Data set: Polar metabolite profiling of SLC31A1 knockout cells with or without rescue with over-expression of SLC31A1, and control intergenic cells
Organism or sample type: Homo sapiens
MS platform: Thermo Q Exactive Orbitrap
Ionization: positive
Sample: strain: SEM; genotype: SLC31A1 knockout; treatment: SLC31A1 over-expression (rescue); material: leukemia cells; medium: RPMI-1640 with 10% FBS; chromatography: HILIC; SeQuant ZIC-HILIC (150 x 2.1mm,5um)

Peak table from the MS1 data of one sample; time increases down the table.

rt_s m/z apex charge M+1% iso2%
268 445.952 2.8e5 - - -
268 222.149 2.6e5 - - -
268 841.951 2.5e5 - - -
269 218.139 2.0e6 - - -
269 264.108 1.0e6 - - -
269 225.069 4.8e5 - - -
269 241.191 3.5e5 - - -
269 213.196 2.2e5 - - -
274 169.170 4.4e5 - - -
274 137.046 2.2e5 - - -
274 114.070 2.0e5 - - -
276 173.092 1.0e6 - - -
276 115.087 9.9e5 - - -
276 129.104 6.4e5 - - -
276 338.342 4.1e5 - - -
276 118.082 2.9e5 - - -
276 129.071 2.4e5 - - -
276 117.089 2.2e5 - - -
277 115.063 4.6e5 - - -
277 130.063 2.4e5 - - -
279 114.062 2.7e5 - - -
279 233.039 2.1e5 - - -
280 155.062 3.1e5 - - -
282 126.074 3.8e5 - - -
282 148.097 2.3e5 - - -
284 201.087 2.8e6 1 9 -
284 814.934 2.1e6 1 36 24
284 791.968 6.2e5 - - -
284 236.164 3.8e5 - - -
284 258.170 3.4e5 - - -
284 115.050 2.6e5 - - -
285 241.155 1.3e6 1 13 -
285 491.984 4.8e5 - - -
288 124.076 2.6e5 - - -
290 146.117 7.0e5 - - -
290 108.044 2.2e5 - - -
295 128.101 2.0e6 - - -
295 204.087 1.5e6 1 9 -
295 154.097 5.9e5 - - -
295 85.076 5.6e5 - - -
295 187.108 3.6e5 - - -
295 166.093 2.8e5 - - -
295 150.076 2.0e5 - - -
296 162.076 1.2e6 1 9 -
296 237.087 6.5e5 - - -
299 83.060 3.7e6 - - -
299 159.113 6.3e5 - - -
299 190.086 5.5e5 - - -
299 144.081 5.2e5 - - -
299 176.105 4.6e5 - - -
299 812.979 4.2e5 1 33 -
299 413.977 3.9e5 - - -
299 120.076 3.4e5 - - -
299 166.097 3.2e5 - - -
299 175.116 3.0e5 - - -
301 128.101 2.5e6 - - -
301 103.054 1.9e6 1 12 -
301 131.049 6.3e5 - - -
301 217.140 5.3e5 - - -
301 152.107 4.8e5 - - -
301 207.113 4.3e5 - - -
301 200.176 4.2e5 - - -
301 169.084 3.5e5 - - -
301 176.103 2.6e5 - - -
301 196.121 2.2e5 - - -
301 174.107 2.1e5 - - -
303 158.090 5.7e5 - - -
303 140.079 5.4e5 - - -
303 107.049 3.1e5 - - -
303 129.110 2.8e5 - - -
304 118.065 1.6e6 1 10 11
304 417.004 6.7e5 - - -
304 124.085 6.2e5 - - -
304 132.065 5.7e5 - - -
304 166.080 4.8e5 - - -
304 120.085 3.3e5 - - -
306 481.048 3.7e6 - - -
306 98.071 8.3e5 - - -
306 149.060 7.0e5 - - -
306 241.028 5.4e5 - - -
306 85.076 5.3e5 - - -
306 176.106 5.0e5 - - -
306 199.116 4.7e5 - - -
306 114.073 4.0e5 - - -
306 178.118 3.4e5 - - -
306 129.100 2.8e5 - - -
306 176.124 2.4e5 - - -
307 123.080 7.7e5 - - -
307 259.165 3.9e5 1 16 -
307 176.120 3.1e5 - - -
307 129.111 2.3e5 - - -
309 152.082 1.3e6 1 8 -
309 120.102 4.7e5 - - -
309 195.076 2.8e5 - - -
309 134.071 2.8e5 - - -
309 129.110 2.0e5 - - -
311 210.124 2.2e5 - - -
312 142.061 3.6e5 - - -
312 357.250 2.3e5 - - -
314 534.953 4.0e5 1 23 35
